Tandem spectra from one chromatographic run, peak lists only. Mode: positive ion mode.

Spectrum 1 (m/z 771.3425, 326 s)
ProductMz  RA
281.0959  0.10
293.2136  0.09
299.1094  0.10
300.1038  0.10
323.1425  0.15
367.1345  0.08
381.1514  0.10
385.1508  0.07
395.1692  0.09
481.2097  0.09
495.2126  0.09
496.2223  0.08
667.2999  0.08
771.3385  1.00

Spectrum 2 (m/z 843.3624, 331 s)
ProductMz  RA
135.1186  0.11
211.1140  0.12
281.0983  0.26
309.1249  0.19
367.1273  0.16
395.1594  0.19
453.1730  0.17
454.1852  0.15
471.1753  0.33
557.2184  0.18
643.2587  0.22
653.2751  0.15
729.2822  0.12
843.3646  1.00

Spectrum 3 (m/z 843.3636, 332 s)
ProductMz  RA
281.0961  0.15
309.1293  0.17
353.2603  0.11
367.1349  0.11
385.1448  0.12
395.1688  0.20
456.1768  0.11
471.1807  0.20
481.2010  0.15
482.2018  0.13
643.2601  0.18
653.2645  0.10
739.3156  0.13
843.3618  1.00

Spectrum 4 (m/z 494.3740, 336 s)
ProductMz  RA
304.2121  0.03
309.1740  0.04
309.2261  0.06
318.2307  0.13
318.7322  0.10
327.1870  0.03
327.2368  0.10
327.7371  0.07
328.2388  0.04
336.2419  1.00
336.7437  0.41
337.2438  0.13
337.7441  0.04
338.7458  0.04

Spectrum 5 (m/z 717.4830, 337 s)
ProductMz  RA
291.1632  0.04
309.1725  0.34
310.1758  0.05
327.1848  0.17
339.2509  0.11
345.1931  0.04
383.2079  0.04
401.2195  1.00
402.2231  0.20
403.2260  0.05
405.2122  0.06
419.2298  0.08
625.4324  0.07
717.4803  0.09

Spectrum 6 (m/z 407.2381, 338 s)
ProductMz  RA
109.0982  0.09
110.1046  0.09
117.0698  0.09
197.1482  0.11
226.2275  0.10
325.2228  0.12
339.2481  1.00
340.2498  0.27
341.2616  0.15
361.2364  0.10
369.2378  0.09
387.2786  0.10
405.2155  0.14
407.2405  0.10

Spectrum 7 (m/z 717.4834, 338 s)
ProductMz  RA
291.1610  0.04
309.1722  0.32
310.1758  0.05
327.1842  0.17
328.1891  0.04
339.2505  0.09
383.2097  0.05
399.2101  0.04
401.2206  1.00
402.2239  0.31
403.2230  0.07
419.2298  0.07
421.2298  0.04
717.4803  0.06

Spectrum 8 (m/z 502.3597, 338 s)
ProductMz  RA
225.2238  0.14
281.2480  0.20
299.2572  0.18
317.2106  0.17
326.2155  0.25
335.2248  0.29
335.7195  0.15
343.7256  0.17
344.2287  1.00
344.7281  0.61
345.2274  0.43
345.7291  0.18
346.2266  0.19
371.1868  0.61

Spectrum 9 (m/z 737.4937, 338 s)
ProductMz  RA
146.9806  0.03
203.0438  0.01
221.0544  0.02
321.1428  0.11
322.1459  0.01
339.2492  0.01
421.2334  1.00
422.2352  0.17
423.2363  0.02

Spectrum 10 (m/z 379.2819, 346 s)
ProductMz  RA
98.0330  0.06
107.9702  0.06
109.0737  0.05
143.0870  0.05
151.1419  0.06
167.0786  0.05
180.0531  0.05
315.7242  0.06
337.1312  0.05
337.1771  0.05
376.8334  0.05
377.1467  0.05
377.2290  0.16
379.2812  1.00

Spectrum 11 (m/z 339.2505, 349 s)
ProductMz  RA
105.0699  0.03
133.1019  0.03
151.1461  0.03
153.0714  0.03
179.1404  0.04
199.1317  0.03
205.1247  0.03
229.1406  0.03
293.2070  0.03
301.2067  0.04
319.2237  0.05
337.1779  0.06
337.2284  0.03
339.2490  1.00

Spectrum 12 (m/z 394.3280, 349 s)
ProductMz  RA
113.0627  0.11
149.0208  0.10
181.0668  0.11
183.1348  0.10
215.1556  0.10
226.2216  0.10
295.1881  0.47
317.2067  1.00
318.2071  0.21
323.2197  0.11
330.1082  0.12
351.1852  0.12
353.1684  0.11
394.3261  0.85

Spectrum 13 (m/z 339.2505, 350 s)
ProductMz  RA
95.0490  0.05
106.0741  0.05
111.0738  0.06
171.1163  0.06
204.0715  0.05
244.1566  0.05
268.1162  0.05
275.1982  0.05
281.0500  0.06
301.2130  0.10
323.1460  0.06
326.7072  0.06
337.2028  0.10
339.2496  1.00

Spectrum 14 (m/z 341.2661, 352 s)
ProductMz  RA
105.0675  0.04
135.0770  0.04
147.1172  0.04
183.1079  0.04
229.1256  0.04
261.0716  0.04
269.1861  0.04
271.1588  0.04
275.0761  0.04
325.2231  0.04
325.3343  0.04
339.1892  0.06
339.2517  0.72
341.2652  1.00

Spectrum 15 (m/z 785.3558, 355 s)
ProductMz  RA
169.0964  0.11
209.0804  0.18
273.1546  0.09
296.1140  0.09
309.1297  0.14
360.1763  0.09
385.1404  0.10
409.1776  0.17
474.7335  0.09
485.2041  0.15
488.2893  0.09
571.2397  0.10
681.3344  0.14
785.3565  1.00

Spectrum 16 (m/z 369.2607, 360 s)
ProductMz  RA
133.1134  0.06
136.1106  0.06
161.1333  0.06
177.1328  0.05
251.1796  0.06
251.2354  0.05
276.2855  0.05
315.2330  0.05
320.2672  0.05
344.1917  0.05
353.3575  0.05
367.2258  0.16
367.2765  0.23
369.2598  1.00

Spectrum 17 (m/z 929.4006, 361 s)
ProductMz  RA
195.0629  0.13
339.1773  0.13
367.1375  0.13
481.2052  0.18
557.2238  0.23
567.2351  0.28
568.2319  0.15
653.2802  0.18
654.2735  0.15
739.2985  0.16
739.3417  0.13
816.2765  0.12
826.3713  0.14
929.3923  1.00

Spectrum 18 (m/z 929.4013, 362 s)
ProductMz  RA
367.1352  0.13
385.1485  0.09
395.1709  0.08
471.1772  0.10
481.1959  0.10
539.2167  0.10
557.2065  0.11
567.2460  0.10
625.2360  0.08
643.2520  0.16
654.2904  0.07
730.3007  0.07
825.3488  0.13
929.3966  1.00

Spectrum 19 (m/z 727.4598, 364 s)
ProductMz  RA
155.1070  0.13
194.0806  0.09
282.9213  0.09
287.3069  0.11
301.1667  0.10
309.2297  0.10
351.1646  0.10
374.1069  0.10
437.2564  0.11
594.2837  0.10
601.3153  0.11
674.3587  0.12
711.1474  0.10
727.4574  1.00

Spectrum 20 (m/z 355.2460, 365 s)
ProductMz  RA
313.2887  0.01
353.1241  0.01
353.2658  0.34
355.2451  1.00

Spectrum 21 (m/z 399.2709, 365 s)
ProductMz  RA
105.0678  0.08
112.9927  0.09
142.9823  0.08
209.1864  0.08
223.1367  0.08
253.1411  0.08
281.7708  0.10
309.0686  0.09
335.1753  0.09
356.1650  0.08
363.2994  0.08
367.7170  0.09
397.2238  0.08
399.2696  1.00

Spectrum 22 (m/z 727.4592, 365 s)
ProductMz  RA
157.0614  0.08
177.1088  0.08
215.1525  0.09
247.9619  0.08
296.1004  0.08
342.2851  0.10
355.2003  0.10
355.2464  0.27
356.2551  0.09
359.1988  0.08
392.2686  0.09
399.2276  0.09
683.7897  0.08
727.4609  1.00

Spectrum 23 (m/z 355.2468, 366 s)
ProductMz  RA
353.2659  0.16
355.2467  1.00

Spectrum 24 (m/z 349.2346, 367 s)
ProductMz  RA
151.0976  0.04
151.1176  0.03
153.0173  0.02
193.1476  0.02
217.1250  0.03
221.1318  0.03
227.2003  1.00
228.2022  0.12
287.1488  0.03
288.1412  0.03
331.2838  0.04
333.2641  0.04
334.2905  0.03
349.2332  0.02

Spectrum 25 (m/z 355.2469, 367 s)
ProductMz  RA
353.2668  0.14
355.2471  1.00

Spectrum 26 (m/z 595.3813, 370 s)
ProductMz  RA
207.2141  0.09
227.0999  0.09
260.1209  0.10
279.2304  0.14
301.1414  0.26
305.1665  0.09
305.9249  0.10
311.2153  0.27
317.1179  0.23
319.2246  0.91
320.2302  0.26
439.1656  0.09
444.2310  0.09
595.3788  1.00

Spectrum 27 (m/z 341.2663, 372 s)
ProductMz  RA
107.0458  0.02
155.0823  0.02
163.0693  0.02
167.0891  0.02
187.1478  0.02
207.2223  0.02
251.0715  0.02
263.1821  0.02
284.9236  0.02
301.1396  0.11
321.2725  0.02
325.2155  0.03
339.2487  0.03
341.2658  1.00

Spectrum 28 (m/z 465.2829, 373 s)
ProductMz  RA
151.0352  0.57
189.0782  0.10
223.0518  0.13
242.0414  0.13
255.1149  0.09
271.1555  0.09
293.1342  0.10
294.1355  0.30
323.1477  0.14
352.7332  0.11
369.1769  0.09
447.2709  0.16
463.2979  0.53
465.2828  1.00

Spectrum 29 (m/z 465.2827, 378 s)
ProductMz  RA
127.0418  0.11
140.0538  0.14
163.0364  0.13
199.1319  0.19
227.0882  0.16
242.2892  0.10
307.1861  0.11
335.1439  0.58
337.1537  0.18
339.1712  0.12
349.1725  0.11
447.2697  0.13
463.3024  1.00
465.2850  0.66

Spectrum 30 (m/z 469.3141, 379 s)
ProductMz  RA
155.0669  0.26
169.0455  0.10
214.0810  0.16
215.0871  0.12
227.0865  0.21
241.1056  0.11
255.1192  0.10
284.1519  0.08
336.1476  0.10
451.2965  0.17
452.3109  0.09
466.2889  0.19
467.5421  0.11
469.3128  1.00

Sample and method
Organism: Cyanobacteria
Mass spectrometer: maXis
Preparation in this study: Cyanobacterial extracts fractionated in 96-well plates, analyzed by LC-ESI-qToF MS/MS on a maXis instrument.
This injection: method: LC-ESI-qToF MS/MS, maXis
Data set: Cyanobacteria
